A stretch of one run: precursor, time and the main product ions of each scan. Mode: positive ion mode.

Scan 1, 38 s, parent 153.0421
(100.0215,18)
(108.0416,4)
(111.9707,16)
(124.0473,14)
(128.0474,15)
(136.0110,23)
(136.1074,17)
(138.0320,12)
(146.0257,11)
(153.0417,100)

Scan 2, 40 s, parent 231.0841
(79.0553,5)
(84.0832,7)
(100.0751,6)
(104.0886,2)
(105.0073,6)
(114.0938,4)
(121.9729,4)
(165.9180,2)
(170.0230,4)
(176.9785,4)
(194.9368,3)
(218.9601,4)
(231.0842,100)

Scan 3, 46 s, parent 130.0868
(114.9823,14)
(115.5009,14)
(130.0860,100)

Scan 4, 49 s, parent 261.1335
(84.0430,8)
(86.0980,7)
(98.9738,8)
(125.0958,6)
(132.1021,9)
(164.0848,9)
(166.0511,6)
(168.0472,2)
(186.9366,4)
(189.0029,4)
(194.9868,6)
(198.1108,6)
(220.9501,5)
(229.9525,5)
(243.0850,5)
(244.1196,4)
(261.1317,100)

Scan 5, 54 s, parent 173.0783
(84.9619,8)
(85.9445,11)
(94.0650,12)
(114.0890,7)
(116.0708,10)
(122.0195,15)
(131.9296,18)
(141.9782,5)
(142.9686,8)
(148.9789,8)
(149.9385,17)
(150.0161,7)
(154.0834,12)
(154.9666,6)
(173.0768,100)

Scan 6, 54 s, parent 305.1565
(107.0725,10)
(113.9631,7)
(116.9608,9)
(127.0402,10)
(159.0284,13)
(167.8809,10)
(170.0826,8)
(171.9916,10)
(176.1129,15)
(188.9753,10)
(189.8762,14)
(195.0082,10)
(205.1223,7)
(209.1015,10)
(211.9883,9)
(226.8939,11)
(242.9662,15)
(244.0258,11)
(246.8870,9)
(253.8837,8)
(257.8198,14)
(257.8831,7)
(259.1518,10)
(261.9074,11)
(263.8948,8)
(264.9097,22)
(265.0400,9)
(281.9095,24)
(284.0333,7)
(286.0947,9)
(296.7927,13)
(303.1367,12)
(305.1550,100)

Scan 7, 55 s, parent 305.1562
(81.0716,9)
(85.0265,11)
(85.0710,14)
(89.0582,9)
(97.1015,11)
(116.9317,9)
(127.9976,14)
(135.1173,16)
(143.8556,12)
(155.9987,9)
(172.0954,7)
(180.8823,14)
(181.0337,9)
(181.1225,6)
(183.9596,9)
(191.0831,9)
(195.0185,9)
(196.8838,12)
(207.9487,7)
(209.0454,7)
(213.8832,12)
(226.8908,9)
(238.9748,13)
(240.8912,9)
(241.0240,7)
(253.8715,10)
(259.9822,9)
(263.0762,8)
(264.8996,7)
(271.0864,8)
(298.9124,8)
(303.1403,10)
(305.1594,100)

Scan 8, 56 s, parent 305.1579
(81.0760,10)
(87.0466,8)
(108.0890,8)
(130.0854,7)
(150.1328,5)
(153.9380,7)
(158.0003,7)
(167.9787,10)
(176.8528,7)
(202.9926,10)
(204.8569,6)
(205.0370,7)
(208.0599,7)
(215.9076,13)
(227.8780,8)
(238.9764,5)
(239.8051,10)
(241.9712,8)
(245.8955,6)
(250.9515,5)
(263.9011,18)
(264.9146,9)
(280.9170,9)
(283.0471,5)
(288.1729,11)
(293.1506,8)
(293.8939,12)
(303.1432,24)
(305.1587,100)

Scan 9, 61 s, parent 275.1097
(130.0661,11)
(136.0726,15)
(148.9564,13)
(154.9657,9)
(154.9861,12)
(164.9438,5)
(171.0311,12)
(178.9730,7)
(180.9133,10)
(196.9018,7)
(201.0077,8)
(211.1380,8)
(215.9639,7)
(234.9791,11)
(236.9361,9)
(248.0036,10)
(248.9076,16)
(251.0444,8)
(252.8635,13)
(257.2267,9)
(275.1108,100)

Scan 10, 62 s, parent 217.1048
(101.0607,8)
(114.9675,6)
(125.9747,7)
(132.0605,10)
(133.9315,8)
(147.0729,10)
(202.9628,7)
(206.0480,13)
(212.9912,8)
(217.1074,100)

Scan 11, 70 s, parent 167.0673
(84.9588,100)
(102.9715,43)
(124.0866,15)
(125.9838,24)
(138.0521,5)
(140.9927,12)
(143.9944,20)
(144.9819,8)
(162.0103,20)

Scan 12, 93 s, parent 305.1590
(99.9869,7)
(106.0404,7)
(119.0048,5)
(143.0413,4)
(181.9003,8)
(186.9804,8)
(194.9930,6)
(213.8796,6)
(237.8764,8)
(239.0859,8)
(243.1906,3)
(245.8898,5)
(263.9066,5)
(279.1903,6)
(298.9193,5)
(303.1434,11)
(303.2320,6)
(305.1614,100)

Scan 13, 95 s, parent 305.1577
(131.0031,13)
(136.9505,7)
(181.0155,10)
(185.8303,6)
(185.9253,4)
(192.9193,10)
(195.8983,14)
(199.1687,8)
(201.9814,11)
(215.9066,6)
(216.1172,13)
(230.0795,8)
(232.9811,11)
(235.0441,9)
(245.8930,12)
(263.9047,13)
(272.9348,12)
(283.0530,5)
(303.1515,14)
(303.1964,10)
(305.1547,100)

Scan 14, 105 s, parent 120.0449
(92.0501,25)
(96.9881,6)
(114.0233,5)
(120.0464,100)

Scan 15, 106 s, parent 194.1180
(88.9540,6)
(107.0589,14)
(108.9266,4)
(135.0484,18)
(136.0470,10)
(137.0462,12)
(140.9591,7)
(153.9796,8)
(166.9834,10)
(170.9760,10)
(194.1158,100)

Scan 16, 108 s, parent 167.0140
(78.9531,13)
(84.9609,100)
(85.9461,6)
(91.0548,9)
(99.0044,7)
(107.0831,7)
(110.1036,6)
(120.9795,11)
(121.0765,11)
(130.0536,11)
(143.9969,20)
(144.9879,10)
(149.0441,10)
(149.0831,11)
(162.0106,17)

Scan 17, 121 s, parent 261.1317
(165.9811,59)
(167.0077,100)
(191.0391,75)
(212.9166,57)
(225.9072,71)
(254.8842,61)

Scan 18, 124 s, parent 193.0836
(119.0498,8)
(133.0240,10)
(135.0444,17)
(149.1054,13)
(149.9873,10)
(163.9868,9)
(169.0528,10)
(175.0939,6)
(193.0825,100)

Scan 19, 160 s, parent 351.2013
(89.0604,100)
(90.0644,7)
(102.0688,6)
(133.0860,61)
(134.0918,6)
(144.0777,32)
(146.0968,4)
(166.0887,12)
(175.0964,5)
(177.1112,35)
(188.1035,11)
(217.1091,4)
(221.1407,8)
(225.0898,4)
(283.1769,7)
(349.1815,6)

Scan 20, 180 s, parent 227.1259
(85.0313,12)
(97.0648,11)
(97.0983,9)
(107.0754,16)
(109.1044,14)
(135.9475,11)
(156.8516,5)
(190.1176,4)
(191.1077,11)
(205.0835,12)
(220.8802,5)
(227.1290,100)

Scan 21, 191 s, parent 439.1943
(79.0560,4)
(80.0631,4)
(114.0637,5)
(119.0884,4)
(135.0808,4)
(145.1043,5)
(159.1257,4)
(171.1087,4)
(175.1125,6)
(176.1142,4)
(177.0315,4)
(185.1098,4)
(188.0556,4)
(193.1223,5)
(223.0961,4)
(223.1301,5)
(226.1818,5)
(239.1678,5)
(251.1171,4)
(261.1484,4)
(261.2637,5)
(265.1335,5)
(283.1992,7)
(297.1756,5)
(317.1267,6)
(318.1366,10)
(319.1502,15)
(335.1493,4)
(361.2476,5)
(377.1632,25)
(379.1762,37)
(381.1868,4)
(382.1814,4)
(437.1797,50)
(437.2919,5)
(439.1904,100)

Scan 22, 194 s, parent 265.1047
(119.0862,8)
(120.0799,9)
(162.0265,5)
(162.0960,8)
(180.0648,3)
(191.1760,6)
(223.1091,5)
(245.1463,10)
(247.1655,10)
(265.1046,100)

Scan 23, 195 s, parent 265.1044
(78.0096,4)
(93.0706,8)
(115.0731,8)
(121.0860,6)
(133.0636,12)
(202.1766,7)
(209.0314,6)
(223.1259,11)
(224.0651,5)
(247.1744,8)
(261.2040,5)
(263.1609,4)
(265.1062,100)

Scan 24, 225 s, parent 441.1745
(91.0528,5)
(115.0541,7)
(117.0694,4)
(118.0644,6)
(165.0733,3)
(196.1127,51)
(197.1142,6)
(203.1792,4)
(252.1379,100)
(253.1415,14)

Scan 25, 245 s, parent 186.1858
(163.9463,5)
(186.1842,100)

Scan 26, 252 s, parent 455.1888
(115.0578,3)
(155.0109,4)
(210.1277,51)
(211.1297,6)
(238.1236,8)
(266.1541,100)
(267.1587,18)

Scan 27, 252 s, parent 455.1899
(210.1284,42)
(211.1323,6)
(266.1540,100)
(267.1569,15)

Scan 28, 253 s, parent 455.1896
(210.1289,42)
(211.1302,5)
(238.1226,5)
(266.1540,100)
(267.1587,17)
(453.2463,4)

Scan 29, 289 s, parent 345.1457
(95.0688,3)
(105.0155,11)
(105.0533,2)
(111.0257,2)
(117.0497,2)
(119.0646,5)
(123.0238,11)
(147.0525,3)
(161.0331,3)
(161.0673,3)
(163.0473,32)
(164.0491,3)
(165.0610,7)
(181.0902,4)
(187.0435,7)
(193.0883,21)
(207.1045,3)
(213.0555,3)
(217.0849,6)
(229.0811,2)
(231.0983,6)
(233.1093,2)
(257.1107,7)
(299.1474,32)
(300.1508,7)
(327.1382,65)
(328.1409,15)
(329.1513,6)
(345.1453,100)

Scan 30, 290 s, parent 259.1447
(83.0341,10)
(83.0744,3)
(101.0427,36)
(111.0240,22)
(128.9915,3)
(129.0326,100)
(147.0377,32)
(148.0442,11)
(185.0849,38)
(203.0917,11)
(230.2098,4)
(240.1894,3)

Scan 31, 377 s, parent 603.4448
(89.0597,1)
(133.0854,1)
(283.2642,4)
(363.1623,1)
(543.3881,2)
(544.3907,1)
(601.3928,13)
(603.4448,100)

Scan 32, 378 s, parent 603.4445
(89.0596,1)
(133.0857,1)
(283.2627,2)
(363.1629,1)
(543.3887,1)
(601.3929,12)
(603.4443,100)

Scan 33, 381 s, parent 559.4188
(133.0860,1)
(283.2622,1)
(319.1366,2)
(499.3647,1)
(557.3649,14)
(559.4181,100)

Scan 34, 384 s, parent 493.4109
(89.0604,19)
(133.0856,13)
(177.1125,5)
(283.2633,100)
(284.2663,13)

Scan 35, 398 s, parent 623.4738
(87.0447,4)
(89.0601,10)
(133.0877,11)
(283.2662,5)
(297.2786,100)
(298.2841,22)
(620.8964,4)

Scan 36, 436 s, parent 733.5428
(119.0875,2)
(121.1032,2)
(163.1490,1)
(243.1558,1)
(731.4924,45)
(733.5453,100)

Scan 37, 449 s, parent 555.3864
(81.0713,1)
(89.0602,1)
(107.0699,1)
(311.2965,1)
(313.2970,1)
(317.3226,1)
(473.3821,1)
(536.4625,1)
(552.4298,1)
(555.3862,100)

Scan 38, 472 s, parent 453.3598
(81.0713,5)
(98.9843,64)
(107.0863,3)
(145.1223,4)
(156.0820,4)
(170.1080,4)
(175.1426,3)
(185.1437,4)
(187.0377,3)
(197.1617,4)
(201.0941,3)
(211.1717,2)
(255.1721,3)
(256.2267,3)
(267.2066,4)
(299.3020,4)
(326.1839,4)
(387.3699,2)
(393.2073,5)
(411.2784,4)
(435.3501,3)
(448.9636,3)
(450.2975,3)
(450.4251,7)
(451.2134,3)
(451.4224,2)
(453.3565,100)

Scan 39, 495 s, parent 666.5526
(121.1035,3)
(133.0822,4)
(177.1151,7)
(249.0497,5)
(277.2162,3)
(309.2808,19)
(310.2920,4)
(339.3286,5)
(340.3339,4)
(367.3587,100)
(368.3601,28)
(369.3555,6)
(421.2701,4)
(576.4577,5)
(649.5247,5)
(663.4862,21)
(664.4868,13)
(664.5345,3)
(666.5500,9)

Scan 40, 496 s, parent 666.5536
(81.0719,5)
(89.0614,13)
(91.0571,4)
(116.9983,3)
(133.0881,8)
(134.0901,4)
(141.0910,3)
(147.0784,3)
(177.1163,6)
(221.1466,3)
(249.0495,9)
(251.0484,6)
(283.2589,7)
(309.2766,6)
(311.2928,10)
(312.3083,3)
(339.3262,3)
(367.3574,100)
(368.3637,25)
(422.2628,4)
(449.2799,3)
(499.4236,4)
(543.4509,5)
(576.4725,5)
(603.5481,4)
(604.4683,4)
(649.5323,16)
(650.5219,3)
(663.4840,50)
(663.5496,6)
(664.4926,34)
(666.5538,7)

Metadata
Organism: Homo sapiens
Instrument: maXis
Preparation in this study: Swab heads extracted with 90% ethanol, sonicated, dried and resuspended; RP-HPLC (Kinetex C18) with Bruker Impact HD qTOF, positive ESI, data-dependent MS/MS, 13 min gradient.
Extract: 90% ethanol
Method: RP C18 LC-MS/MS positive, maXis qTOF
Material: feces (swab extract)
Project: AMG 500 antibiotics 09222016
